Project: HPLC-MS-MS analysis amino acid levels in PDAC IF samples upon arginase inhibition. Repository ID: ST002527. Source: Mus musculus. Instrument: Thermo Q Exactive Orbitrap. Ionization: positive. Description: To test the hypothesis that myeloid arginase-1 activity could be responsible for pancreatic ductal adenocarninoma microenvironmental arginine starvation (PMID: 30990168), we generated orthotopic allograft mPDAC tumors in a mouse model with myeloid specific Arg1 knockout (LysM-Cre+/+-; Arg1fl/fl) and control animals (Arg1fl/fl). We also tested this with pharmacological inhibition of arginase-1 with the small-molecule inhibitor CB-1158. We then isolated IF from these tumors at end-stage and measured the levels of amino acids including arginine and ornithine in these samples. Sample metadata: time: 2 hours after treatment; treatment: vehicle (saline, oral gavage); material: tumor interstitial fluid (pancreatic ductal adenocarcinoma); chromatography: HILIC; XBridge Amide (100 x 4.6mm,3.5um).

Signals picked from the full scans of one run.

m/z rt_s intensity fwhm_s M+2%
189.0521 292 9.0e4 34 -
208.1539 292 3.6e4 37 -
249.1570 293 3.3e5 36 -
340.2587 293 2.1e5 34 -
83.0628 293 9.6e4 31 -
206.1385 293 3.3e4 34 -
446.2698 295 3.1e4 13 -
79.0290 299 4.8e5 198 -
100.0392 299 5.3e4 38 -
124.0868 300 4.7e5 68 -
306.1389 300 7.0e4 18 -
302.2431 300 4.0e4 37 -
82.0417 300 3.5e4 57 -
83.0643 300 3.3e4 23 -
325.8431 300 3.3e4 29 -
282.8504 300 3.3e4 45 -
267.1799 302 2.6e5 18 -
224.8919 302 9.5e4 41 -
286.2479 302 7.7e4 28 -
314.7983 302 6.0e4 25 -
99.0551 302 5.0e4 140 -
394.3519 302 3.9e4 29 -
86.0235 302 3.6e4 56 -
242.8640 302 3.1e4 28 -
408.3673 302 2.9e4 16 -
240.8658 303 1.4e5 37 -
399.7753 303 3.5e4 19 -
316.7955 303 3.4e4 23 -
298.8242 306 7.1e4 37 -
123.9406 308 3.7e5 44 -
213.8470 308 2.3e5 10 -
197.8730 308 1.8e5 12 -
141.9127 308 1.7e5 15 -
271.8055 308 1.2e5 9 -
215.8444 308 1.2e5 9 -
273.8027 308 1.0e5 10 -
102.0338 308 8.2e4 22 -
199.8703 308 8.0e4 12 -
495.2558 308 6.6e4 13 -
181.8992 308 6.0e4 16 -
419.1692 308 5.7e4 16 -
255.8316 308 5.3e4 7 -
372.7568 308 4.4e4 12 -
193.0015 308 4.3e4 15 -
374.7538 308 4.1e4 18 -
329.7637 308 4.1e4 9 -
155.1177 308 4.0e4 67 -
436.1958 308 3.9e4 15 -
300.8217 308 3.9e4 37 -
291.7742 308 3.3e4 10 -
164.9671 308 3.2e4 42 -
122.5469 308 2.9e4 15 -
265.1310 309 4.6e5 36 -
349.1615 309 4.0e5 13 -
333.1877 309 1.8e5 15 -
244.7866 309 1.3e5 6 -
273.2282 309 1.3e5 10 -
262.7579 309 1.1e5 6 -
287.7793 309 1.1e5 7 -
116.1069 309 1.1e5 71 -
289.7766 309 1.0e5 7 -
260.7605 309 9.7e4 6 -
474.3261 309 9.2e4 17 -
215.1751 309 9.0e4 9 -
194.8546 309 8.1e4 7 -
345.7376 309 7.2e4 7 -
347.7347 309 6.8e4 7 -
363.7090 309 5.2e4 7 -
331.7612 309 5.0e4 6 -
230.9162 309 4.9e4 7 -
190.8226 309 4.2e4 6 -
361.7118 309 3.4e4 7 -
488.3570 309 3.4e4 18 -
232.9133 309 3.3e4 7 -
457.1255 309 3.3e4 7 -
154.8802 309 3.3e4 9 -
257.8288 309 3.3e4 13 -
351.1591 309 3.2e4 9 -
465.2604 309 3.0e4 31 -
74.0964 311 4.0e5 71 -
98.9186 311 3.2e5 7 -
186.8281 311 1.9e5 6 -
80.9478 311 1.8e5 15 -
170.8541 311 1.6e5 6 -
116.8907 311 1.5e5 9 -
245.1147 311 1.0e5 41 -
166.0973 311 8.4e4 16 -
165.1134 311 7.5e4 32 -
127.1228 311 6.6e4 34 -
311.2059 311 6.4e4 7 -
110.0600 311 5.3e4 13 -
228.8125 311 5.1e4 6 -
156.9837 311 5.0e4 7 -
137.9481 311 4.9e4 7 -
134.1668 311 3.9e4 26 -
81.0473 311 3.7e4 16 -
84.0443 311 2.9e4 22 -
328.2323 312 5.6e5 10 -
372.3467 312 3.9e5 7 -
374.3621 312 3.7e5 6 -
200.9964 312 3.3e5 9 -
207.1237 312 2.9e5 6 -
393.1873 312 2.2e5 6 -
104.0705 312 2.2e5 10 -
100.0755 312 2.2e5 71 -
344.2611 312 1.6e5 7 -
96.0443 312 1.3e5 14 -
172.0967 312 7.8e4 15 -
230.1395 312 7.2e4 12 -
138.1276 312 5.2e4 9 -
372.2927 312 5.0e4 10 -
106.0862 312 4.8e4 68 -
414.2872 312 4.8e4 7 -
139.1227 312 4.2e4 67 -
487.3341 312 4.2e4 7 -
452.3938 312 3.0e4 25 -
416.2845 314 3.8e5 6 -
330.3362 314 2.8e5 7 -
209.1380 314 1.9e5 7 -
458.3125 314 1.4e5 6 -
429.2913 314 1.4e5 7 -
437.2131 314 1.2e5 7 -
356.3516 314 1.0e5 9 -
247.0939 314 7.5e4 10 -
240.0273 314 6.7e4 6 -
141.1020 314 6.6e4 65 -
182.0811 314 3.6e4 22 -
174.1486 315 5.9e5 8 -
314.2167 315 5.9e5 7 -
431.2390 315 5.6e5 6 -
282.2788 315 3.3e5 6 -
446.2944 315 3.2e5 7 -
402.2684 315 3.0e5 7 -
460.3103 315 3.0e5 6 -
490.3215 315 2.6e5 7 -
313.3207 315 2.4e5 6 -
481.2396 315 1.5e5 7 -
335.1455 315 1.3e5 8 -
243.0989 315 1.1e5 6 -
328.3203 315 7.7e4 8 -
415.2761 315 7.5e4 9 -
214.1797 315 7.1e4 8 -
297.1904 315 6.9e4 6 -
128.1068 315 6.1e4 13 -
437.2884 315 4.6e4 6 -
418.2429 315 4.2e4 83 -
326.3774 316 6.6e5 6 -
270.3151 316 6.4e5 6 -
299.1611 316 5.6e5 6 -
214.2526 316 4.1e5 7 -
288.2893 316 3.8e5 6 -
96.8021 316 3.1e5 6 -
242.2838 316 2.9e5 7 -
286.3100 316 2.8e5 7 -
312.3618 316 2.3e5 6 -
368.4244 316 1.7e5 7 -
467.2240 316 1.6e5 8 -
299.1485 316 1.5e5 7 -
318.2786 316 1.3e5 6 -
335.2208 316 1.3e5 6 -
423.1976 316 1.3e5 8 -
184.0731 316 1.3e5 8 -
379.1731 316 1.2e5 11 -
193.1563 316 1.2e5 7 -
343.1880 316 1.2e5 6 -
476.3709 316 1.1e5 4 -
156.1380 316 1.0e5 14 -
162.0545 316 8.8e4 7 -
346.3095 316 8.3e4 6 -
124.9996 316 8.1e4 7 -
466.1740 316 8.1e4 7 -
362.7588 316 7.3e4 6 -
317.2108 316 6.8e4 6 -
272.2579 316 6.4e4 6 -
268.2034 316 6.3e4 7 -
274.2739 316 6.1e4 8 -
97.0529 316 5.7e4 6 -
250.2009 316 3.7e4 17 -
476.3056 318 8.1e5 7 -
497.2349 318 5.5e5 7 -
371.3261 318 3.9e5 7 -
212.1489 318 3.5e5 9 -
422.3253 318 3.5e5 7 -
200.2369 318 3.5e5 6 -
283.1747 318 3.1e5 8 -
314.3413 318 2.8e5 7 -
402.3580 318 2.6e5 7 -
430.3898 318 2.2e5 6 -
450.3587 318 2.2e5 6 -
401.2609 318 2.0e5 7 -
452.3728 318 1.9e5 7 -
454.3891 318 1.9e5 7 -
446.3243 318 1.8e5 6 -
244.2631 318 1.6e5 6 -
218.1900 318 1.6e5 6 -
456.4025 318 1.6e5 7 -
379.2486 318 1.4e5 7 -
432.1907 318 1.4e5 8 -
206.9816 318 1.4e5 8 -
241.1908 318 1.3e5 7 -
285.2896 318 1.2e5 6 -
399.3573 318 1.0e5 6 -
414.3561 318 9.5e4 6 -
178.0893 318 9.1e4 6 -
191.0077 318 8.7e4 8 -
327.2001 318 7.7e4 6 -
372.2740 318 6.2e4 6 -
89.0596 318 4.0e4 10 -
106.2909 318 3.8e4 6 -
447.1509 319 8.2e5 10 7
305.1566 319 1.6e5 9 -
431.1772 319 1.4e5 9 -
185.1647 319 1.0e5 6 -
393.2086 319 8.3e4 4 -
217.1043 321 3.4e5 8 -
261.1306 321 2.9e5 7 -
467.2484 321 2.4e5 14 -
489.3132 321 1.9e5 8 -
467.3003 321 1.8e5 8 -
423.2736 321 1.3e5 9 -
349.1826 321 1.2e5 7 -
386.3257 321 1.1e5 7 -
288.2530 321 1.0e5 8 -
316.2836 321 9.5e4 7 -
80.0494 321 7.0e4 127 -
186.2214 321 6.3e4 10 -
456.4165 321 5.6e4 6 -
133.0858 321 4.4e4 16 -
115.0631 321 4.1e4 84 -
124.0522 322 3.0e5 9 -
164.0817 322 2.1e5 9 -
228.1726 322 1.8e5 7 -
209.1646 322 1.4e5 7 -
440.3089 322 1.3e5 7 -
212.9382 322 1.1e5 9 -
206.1384 322 1.0e5 10 -
196.9642 322 9.8e4 6 -
143.0813 322 8.4e4 13 -
119.0601 322 8.0e4 9 -
163.1325 322 4.7e4 14 -
80.0368 322 3.8e4 29 -
320.2062 322 3.8e4 16 -
394.2944 324 6.7e5 10 -
151.0963 324 6.0e5 10 -
253.1325 324 1.8e5 7 -
318.2995 324 9.1e4 12 -
82.0417 324 4.3e4 42 -
71.3058 324 4.2e4 6 -
81.0470 324 4.2e4 22 -
181.0365 324 3.4e4 17 -
209.2010 324 3.4e4 7 -
315.2019 324 3.1e4 6 -
173.0782 325 5.4e5 9 -
168.1228 325 2.7e5 10 -
208.1541 325 2.1e5 9 -
83.0577 325 9.0e4 10 -
123.0703 325 4.9e4 9 -
93.0446 325 3.0e4 81 -
185.1282 326 3.8e5 10 -
243.1813 326 1.8e5 9 -
272.1852 326 1.8e5 10 -
223.0840 326 1.2e5 10 -
98.9186 326 8.2e4 17 -
494.3592 326 6.0e4 6 -
207.1102 326 5.9e4 7 -
367.2712 326 5.7e4 10 -
299.3051 326 4.7e4 9 -
236.9149 326 4.4e4 36 -
268.2630 326 4.1e4 6 -
240.0272 326 3.5e4 6 -
156.9837 326 3.3e4 16 -
172.2057 326 3.2e4 10 -
192.9662 328 3.0e5 14 -
176.9922 328 2.8e5 12 -
114.8925 328 1.7e5 17 -
473.2636 328 1.7e5 6 -
392.2783 328 1.2e5 12 -
139.9145 328 4.6e4 13 -
194.9643 328 4.4e4 12 -
376.2585 328 4.2e4 27 -
231.1812 328 4.2e4 10 -
121.9743 328 4.1e4 15 -
464.2815 328 3.2e4 12 -
488.3574 328 3.0e4 16 -
161.0182 329 7.5e4 13 -
197.0893 329 4.3e4 9 -
244.1904 332 5.5e5 12 -
112.8956 332 5.5e5 19 -
302.2433 332 3.2e5 9 -
226.1798 332 2.0e5 13 -
441.3312 332 1.4e5 17 -
118.0660 332 1.3e5 19 -
111.0551 332 9.7e4 23 -
266.1722 332 9.3e4 12 -
247.0089 332 7.3e4 9 -
266.1514 332 4.0e4 10 -
408.2502 332 3.7e4 10 -
127.0500 332 3.1e4 6 -
480.3440 334 6.9e5 9 -
401.3476 334 5.9e5 12 -
298.0963 334 4.8e5 12 -
357.2853 334 3.9e5 10 -
381.2507 334 2.0e5 10 -
234.9168 334 1.5e5 59 -
202.9617 334 1.2e5 9 -
186.9878 334 1.2e5 10 -
282.1463 334 1.2e5 10 -
153.0899 334 1.1e5 15 -
117.1133 334 1.1e5 17 -
240.2317 334 1.0e5 10 -
303.2387 334 7.4e4 10 -
365.2767 334 6.2e4 10 -
286.2481 334 5.3e4 13 -
212.9711 334 5.2e4 12 -
289.2230 334 4.3e4 10 -
155.0869 334 3.9e4 15 -
372.2738 334 3.7e4 15 -
231.0349 334 3.6e4 9 -
217.1657 334 3.2e4 7 -
196.9972 334 3.2e4 7 -
213.9342 334 2.9e4 20 -
490.3288 335 4.4e4 10 -
86.0235 337 3.3e4 32 -
429.2952 337 2.9e4 13 -
464.3360 338 4.8e5 10 -
221.1694 338 5.3e4 23 -
104.1067 338 3.8e4 23 -
331.2044 338 3.4e4 9 -
100.0392 339 4.0e4 51 -
304.2223 339 3.5e4 14 -
131.0813 341 1.2e5 23 -
302.1753 341 8.4e4 10 -
157.1698 341 3.3e4 15 -
281.6621 341 2.9e4 6 -
464.3127 342 7.2e5 9 -
184.0729 342 1.5e5 14 -
271.2740 342 9.0e4 10 -
452.3127 342 4.8e4 7 -
124.9996 342 4.1e4 14 -
245.0992 344 5.3e4 22 -
261.0732 344 4.3e4 17 -
81.0422 344 3.8e4 23 -
291.6466 344 3.3e4 13 -
462.3206 344 3.3e4 10 -
212.1180 344 3.1e4 7 -
344.2788 345 8.0e5 9 -
366.2628 345 8.3e4 10 -
356.2787 345 5.5e4 10 -
416.2672 345 3.7e4 10 -
468.3686 345 3.0e4 9 -
130.1588 347 4.3e5 9 -
67.0417 347 2.8e5 94 -
462.2972 347 2.7e5 7 -
460.2937 347 2.1e5 6 -
279.6466 347 1.3e5 10 -
478.3311 347 1.2e5 14 -
444.3677 347 1.2e5 7 -
476.2543 347 8.5e4 9 -
317.2104 347 5.9e4 23 -
390.3208 347 5.8e4 11 -
466.3512 347 5.5e4 6 -
348.2736 347 4.9e4 22 -
460.2782 347 4.9e4 6 -
407.2397 347 4.2e4 14 -
303.3081 347 3.2e4 6 -
302.2142 348 4.0e5 9 -
442.3519 348 2.7e5 9 -
124.0833 348 2.5e5 9 -
250.0932 348 2.0e5 13 -
335.2210 348 1.8e5 20 -
482.8079 348 1.2e5 9 -
423.2136 348 1.0e5 17 -
286.2119 348 7.8e4 10 -
144.1745 348 6.4e4 9 -
124.3341 348 6.0e4 7 -
240.0274 348 5.7e4 16 -
324.1675 348 5.6e4 9 -
439.1940 348 5.3e4 7 -
316.9197 348 5.1e4 13 -
98.0711 348 4.3e4 48 -
470.7567 348 4.1e4 9 -
359.3149 348 3.3e4 43 -
241.0253 348 3.2e4 25 -
156.0718 348 3.2e4 27 -
186.1122 348 3.2e4 25 -
111.0390 348 3.1e4 17 -
342.2632 350 4.9e5 10 25
440.3361 350 3.5e5 9 -
339.2402 350 2.7e5 7 -
388.2684 350 2.5e5 16 -
288.1598 350 1.9e5 9 -
492.7710 350 1.1e5 10 -
323.2661 350 9.4e4 7 -
272.1964 350 7.4e4 10 -
370.2579 350 6.9e4 22 -
298.1854 350 5.7e4 11 -
347.1461 350 5.4e4 9 -
297.1648 350 5.0e4 6 -
310.1521 350 4.4e4 10 -
284.9719 350 3.8e4 35 -
